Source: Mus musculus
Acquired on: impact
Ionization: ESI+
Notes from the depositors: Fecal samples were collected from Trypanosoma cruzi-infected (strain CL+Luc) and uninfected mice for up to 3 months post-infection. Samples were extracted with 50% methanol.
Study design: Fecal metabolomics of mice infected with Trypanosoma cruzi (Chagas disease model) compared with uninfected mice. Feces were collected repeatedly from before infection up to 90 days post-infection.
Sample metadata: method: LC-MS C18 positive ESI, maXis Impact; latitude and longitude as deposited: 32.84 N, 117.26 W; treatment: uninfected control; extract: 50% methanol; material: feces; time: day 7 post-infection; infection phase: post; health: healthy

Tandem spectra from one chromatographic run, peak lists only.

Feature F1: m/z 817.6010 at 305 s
374.279: 19%
373.276: 66%
356.269: 27%
355.266: 100%
337.255: 10%
159.121: 5%

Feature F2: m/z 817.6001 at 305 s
374.280: 18%
373.276: 61%
356.269: 27%
355.266: 100%
337.255: 10%
159.121: 5%

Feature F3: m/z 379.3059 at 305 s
362.291: 20%
361.287: 100%
345.264: 21%
344.261: 98%
290.214: 16%
273.188: 43%
255.177: 18%
245.193: 34%
227.182: 16%
203.110: 16%
189.131: 10%
189.095: 13%
185.100: 13%
175.116: 23%
175.079: 30%
171.120: 10%
163.079: 35%
161.100: 19%
157.105: 12%
151.079: 25%
149.100: 8%
149.064: 8%
147.085: 39%
135.085: 11%
129.074: 12%
123.121: 10%
109.106: 8%
81.076: 11%

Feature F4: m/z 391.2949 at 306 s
356.269: 27%
355.265: 100%
337.255: 31%
254.207: 10%
227.183: 13%
213.167: 19%
207.142: 10%
199.152: 16%
195.142: 13%
185.135: 13%
177.132: 13%
175.152: 10%
173.136: 22%
161.137: 33%
159.121: 53%
157.105: 11%
149.137: 16%
147.121: 38%
145.105: 20%
135.121: 25%
133.105: 21%
131.090: 12%
121.105: 18%
119.090: 16%
109.106: 11%
107.091: 14%
105.075: 11%
95.090: 10%

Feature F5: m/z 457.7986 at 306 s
455.339: 10%
455.243: 10%
447.242: 8%
445.199: 12%
427.195: 8%
409.182: 9%
390.256: 9%
389.253: 100%
363.213: 9%
356.272: 11%
355.264: 13%
351.195: 9%
297.195: 14%
199.155: 8%
189.131: 9%
159.120: 14%
157.105: 10%
149.139: 10%
147.120: 21%
145.106: 16%
135.122: 17%
133.105: 11%
131.076: 9%
121.104: 12%
119.089: 14%
105.073: 9%
95.090: 11%
81.076: 9%

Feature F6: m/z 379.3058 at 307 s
362.291: 20%
361.288: 100%
345.265: 20%
344.262: 99%
290.215: 15%
273.188: 41%
255.178: 21%
245.194: 39%
227.183: 19%
203.111: 20%
189.131: 11%
189.095: 17%
185.100: 16%
175.116: 25%
175.080: 36%
171.121: 14%
163.080: 43%
161.100: 23%
157.106: 17%
151.080: 27%
147.085: 47%
143.090: 12%
135.085: 18%
129.075: 15%
123.122: 14%
109.106: 12%
81.076: 14%
72.087: 12%

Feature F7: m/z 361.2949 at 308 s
344.262: 100%
273.188: 30%
255.176: 19%
245.194: 37%
227.182: 17%
203.110: 22%
189.096: 18%
185.101: 21%
175.116: 32%
175.080: 31%
171.121: 26%
163.079: 41%
161.101: 45%
157.105: 30%
151.080: 52%
147.085: 68%
143.090: 29%
135.086: 35%
133.105: 24%
133.070: 18%
129.074: 37%
123.121: 19%
121.104: 18%
109.105: 22%
105.075: 25%
95.091: 18%
93.076: 21%
81.076: 29%

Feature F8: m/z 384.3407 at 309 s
366.322: 17%
365.318: 47%
349.296: 31%
348.293: 100%
330.282: 7%
231.213: 5%
147.122: 5%
135.121: 4%
133.106: 4%
121.105: 4%
119.090: 4%
109.107: 4%
95.090: 6%
93.075: 4%
81.075: 5%
72.086: 13%

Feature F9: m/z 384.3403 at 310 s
366.322: 16%
365.319: 48%
349.295: 29%
348.292: 100%
330.282: 7%
161.137: 6%
147.121: 4%
133.105: 7%
121.106: 6%
95.090: 9%
93.075: 5%
81.075: 5%
72.087: 21%

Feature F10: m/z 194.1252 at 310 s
180.107: 5%
152.112: 100%
135.048: 25%
134.100: 16%
132.086: 4%
119.079: 9%
117.072: 5%
115.057: 5%
107.089: 7%
107.054: 4%
92.055: 34%
79.060: 5%

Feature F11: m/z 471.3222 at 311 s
465.256: 31%
447.244: 49%
429.241: 15%
371.259: 52%
355.265: 16%
353.248: 18%
231.141: 28%
217.125: 17%
205.127: 14%
189.130: 18%
175.152: 16%
175.117: 14%
173.136: 17%
171.122: 14%
166.099: 20%
165.095: 100%
163.115: 14%
161.100: 14%
159.121: 30%
149.100: 15%
147.120: 29%
145.106: 23%
135.122: 25%
133.104: 29%
121.106: 16%
119.090: 16%
109.107: 17%
107.092: 17%

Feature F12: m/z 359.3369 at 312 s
344.262: 6%
342.313: 8%
341.319: 47%
325.295: 19%
324.292: 100%
306.281: 10%
175.079: 4%
161.100: 4%
147.086: 6%
109.107: 8%
98.065: 6%
95.091: 7%
81.075: 5%
72.087: 17%
